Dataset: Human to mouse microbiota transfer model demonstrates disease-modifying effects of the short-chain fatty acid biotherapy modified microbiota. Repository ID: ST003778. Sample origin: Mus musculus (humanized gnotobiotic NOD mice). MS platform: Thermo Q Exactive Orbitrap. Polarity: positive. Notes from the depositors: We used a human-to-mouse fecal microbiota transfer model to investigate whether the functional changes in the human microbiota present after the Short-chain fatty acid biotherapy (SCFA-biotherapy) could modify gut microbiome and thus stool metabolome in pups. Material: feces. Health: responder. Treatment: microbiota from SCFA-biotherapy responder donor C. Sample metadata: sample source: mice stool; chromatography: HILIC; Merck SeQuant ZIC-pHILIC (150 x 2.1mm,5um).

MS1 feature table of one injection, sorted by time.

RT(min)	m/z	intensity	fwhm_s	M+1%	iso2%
5.08	331.1884	9.5e5	12	-	-
5.08	326.2078	9.2e5	5	-	-
5.09	355.1866	5.0e6	19	24	-
5.09	244.2019	1.6e6	13	-	-
5.09	320.1627	1.6e6	13	-	-
5.09	344.1833	1.2e6	19	-	-
5.09	375.1556	1.2e6	48	-	-
5.09	420.1671	1.1e6	21	-	-
5.09	349.1755	1.1e6	50	-	-
5.09	273.1700	9.8e5	8	-	-
5.09	318.2034	9.0e5	6	-	-
5.11	380.2649	1.9e6	12	-	-
5.11	267.1595	1.4e6	24	-	-
5.11	293.1503	1.4e6	33	-	-
5.11	272.1863	1.3e6	14	-	-
5.12	222.1129	2.4e6	22	-	-
5.12	333.1444	2.3e6	19	-	-
5.12	363.2381	1.6e6	13	-	-
5.12	307.1294	1.3e6	30	-	-
5.12	391.1528	1.0e6	15	-	-
5.12	275.1612	9.8e5	16	-	-
5.14	395.1809	2.6e6	20	-	-
5.14	335.1604	2.4e6	32	-	-
5.14	408.2128	2.0e6	21	-	-
5.14	335.1253	1.6e6	16	-	-
5.14	450.2243	1.2e6	19	-	-
5.14	456.2129	1.2e6	14	-	-
5.14	298.1776	1.0e6	10	-	-
5.14	242.1391	9.8e5	29	-	-
5.14	278.1387	9.1e5	17	-	-
5.15	279.1346	3.5e6	33	-	-
5.15	337.1399	1.9e6	32	-	-
5.15	423.1780	1.7e6	25	-	-
5.15	309.1815	1.6e6	18	-	-
5.15	450.1770	1.4e6	25	-	-
5.15	253.1437	1.4e6	34	-	-
5.15	379.2089	1.2e6	18	-	-
5.15	378.1550	9.5e5	37	-	-
5.17	614.2857	4.2e6	15	47	-
5.17	239.1499	2.7e6	17	-	-
5.17	334.1280	2.2e6	24	-	-
5.17	401.1429	1.9e6	21	-	-
5.17	394.1977	1.4e6	21	-	-
5.17	319.1290	1.3e6	48	-	-
5.17	345.1452	1.3e6	27	-	-
5.17	406.1497	1.1e6	26	-	-
5.17	373.1771	1.1e6	8	-	-
5.17	316.1196	9.3e5	14	-	-
5.18	325.1385	3.5e6	12	22	-
5.18	269.1509	2.4e6	25	-	-
5.18	256.1761	2.3e6	13	-	-
5.18	376.1403	2.2e6	28	-	-
5.18	296.1622	1.6e6	24	-	-
5.18	346.1881	1.3e6	12	-	-
5.18	271.1541	1.3e6	23	-	-
5.18	379.1512	1.3e6	27	-	-
5.18	332.1134	1.2e6	47	-	-
5.18	328.1390	1.1e6	29	-	-
5.20	327.1544	3.0e6	46	-	-
5.20	280.1176	2.3e6	82	-	-
5.20	364.1385	2.3e6	52	-	-
5.20	506.2806	1.8e6	17	-	-
5.20	309.1591	1.7e6	18	-	-
5.20	348.1446	1.6e6	36	-	-
5.20	229.1812	1.6e6	71	-	-
5.20	448.2218	1.5e6	15	-	-
5.20	417.1713	1.4e6	18	-	-
5.20	232.1549	1.3e6	15	-	-
5.20	306.0977	1.2e6	22	-	-
5.20	331.1296	1.2e6	16	-	-
5.20	359.1818	1.1e6	64	-	-
5.20	338.1386	1.1e6	15	-	-
5.20	244.0975	1.1e6	24	-	-
5.20	249.1254	1.1e6	25	-	-
5.20	230.0850	1.0e6	16	-	-
5.20	383.1829	9.7e5	13	-	-
5.21	240.1236	4.8e6	81	-	-
5.21	377.1708	3.3e6	27	-	-
5.21	297.1812	3.0e6	23	-	-
5.21	336.1431	2.5e6	25	-	-
5.21	283.1292	2.5e6	12	-	-
5.21	435.2248	2.4e6	12	-	-
5.21	323.1603	2.3e6	29	-	-
5.21	353.1708	2.2e6	40	-	-
5.21	266.1387	2.1e6	26	-	-
5.21	350.1233	2.0e6	31	-	-
5.21	228.1235	1.8e6	89	-	-
5.21	363.1555	1.6e6	35	-	-
5.21	217.1561	1.5e6	28	-	-
5.21	250.1079	1.4e6	74	-	-
5.21	394.1501	1.3e6	32	-	-
5.21	405.1674	1.3e6	19	-	-
5.21	343.1299	1.2e6	38	-	-
5.21	288.1439	1.2e6	18	-	-
5.21	432.1660	1.1e6	15	-	-
5.21	276.1230	1.1e6	29	-	-
5.21	336.1082	9.4e5	29	-	-
5.21	407.1818	9.0e5	19	-	-
5.23	320.1130	2.1e6	24	-	-
5.23	252.1233	2.0e6	80	-	-
